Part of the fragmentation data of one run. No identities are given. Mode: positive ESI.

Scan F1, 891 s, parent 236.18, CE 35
86.27,100
87.30,13

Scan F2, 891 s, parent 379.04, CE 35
310.01,31
310.98,100

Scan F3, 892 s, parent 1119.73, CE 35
619.41,100
1059.49,17

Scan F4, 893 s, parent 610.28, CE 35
195.12,20
366.20,14
369.25,12
397.19,64
398.20,100
436.12,11
437.17,14
448.18,78
449.24,97
578.24,35

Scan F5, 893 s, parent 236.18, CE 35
86.29,100
87.28,11

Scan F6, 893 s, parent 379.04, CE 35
309.99,28
310.96,100

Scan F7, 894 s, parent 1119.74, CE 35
917.98,100
999.94,95
1075.35,54

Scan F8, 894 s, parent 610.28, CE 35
195.12,14
236.12,10
366.27,12
369.23,12
397.26,54
398.26,98
437.21,14
448.27,57
449.32,100
578.14,35

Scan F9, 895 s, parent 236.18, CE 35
86.27,100
87.27,11

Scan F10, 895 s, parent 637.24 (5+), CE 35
621.33,33
623.20,28
624.37,35
625.29,43
626.49,23
628.38,24
770.82,25
875.15,100
875.85,72
932.99,21

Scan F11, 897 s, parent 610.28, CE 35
195.23,13
366.23,14
369.21,7
397.23,49
398.32,95
436.22,7
437.27,15
448.20,47
449.17,100
578.24,39

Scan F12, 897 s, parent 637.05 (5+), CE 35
611.30,28
616.37,27
621.41,28
622.79,41
624.63,78
626.17,26
727.14,29
770.76,28
875.14,100
875.86,79

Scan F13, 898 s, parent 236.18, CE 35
86.26,100
87.29,20

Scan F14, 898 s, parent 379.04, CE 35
309.96,33
310.98,100

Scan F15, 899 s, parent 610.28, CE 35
195.10,14
366.22,11
369.22,9
397.20,49
398.29,100
436.27,10
437.29,11
448.16,53
449.17,90
578.19,35

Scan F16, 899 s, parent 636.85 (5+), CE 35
279.78,33
623.16,21
624.62,72
628.17,36
763.95,24
770.58,24
869.38,37
875.09,100
875.90,94
932.56,31

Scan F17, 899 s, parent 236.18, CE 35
86.30,100
87.31,10

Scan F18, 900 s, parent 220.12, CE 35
90.17,40
116.16,5
174.17,5
184.20,29
202.13,100

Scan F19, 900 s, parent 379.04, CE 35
309.93,31
310.93,100

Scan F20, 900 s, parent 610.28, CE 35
195.16,12
366.31,11
369.14,8
397.26,48
398.19,83
437.18,9
448.22,48
449.26,100
577.81,12
578.41,24

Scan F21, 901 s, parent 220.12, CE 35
90.29,40
116.12,5
174.09,6
184.22,30
202.11,100

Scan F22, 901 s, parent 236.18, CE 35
86.27,100
87.28,14

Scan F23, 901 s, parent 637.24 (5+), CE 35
619.23,21
621.22,19
622.79,17
624.69,36
626.71,24
628.34,31
738.57,20
770.35,17
875.27,100
876.16,41

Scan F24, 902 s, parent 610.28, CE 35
195.17,16
366.23,12
369.29,11
397.16,60
398.30,100
437.13,13
448.18,64
449.26,94
577.34,11
578.28,34

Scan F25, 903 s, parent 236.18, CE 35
86.27,100
87.37,13

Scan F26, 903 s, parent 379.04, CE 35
310.00,31
310.99,100

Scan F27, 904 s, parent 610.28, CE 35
195.13,16
366.23,13
369.16,9
397.22,70
398.23,100
437.22,11
448.23,80
449.20,96
577.43,11
578.36,29

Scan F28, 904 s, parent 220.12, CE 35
72.32,2
90.21,38
116.25,4
174.14,6
184.14,28
202.21,100

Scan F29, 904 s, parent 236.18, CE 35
86.31,100
87.32,13

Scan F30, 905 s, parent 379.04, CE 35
309.97,32
310.96,100

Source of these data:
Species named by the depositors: Spinacia oleracea
Mass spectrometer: LTQ-FT (Thermo Fisher Scientific)
Run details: cultivar: Wasesaradaakari; organism: Spinacia oleracea; tissue: leaf
Study: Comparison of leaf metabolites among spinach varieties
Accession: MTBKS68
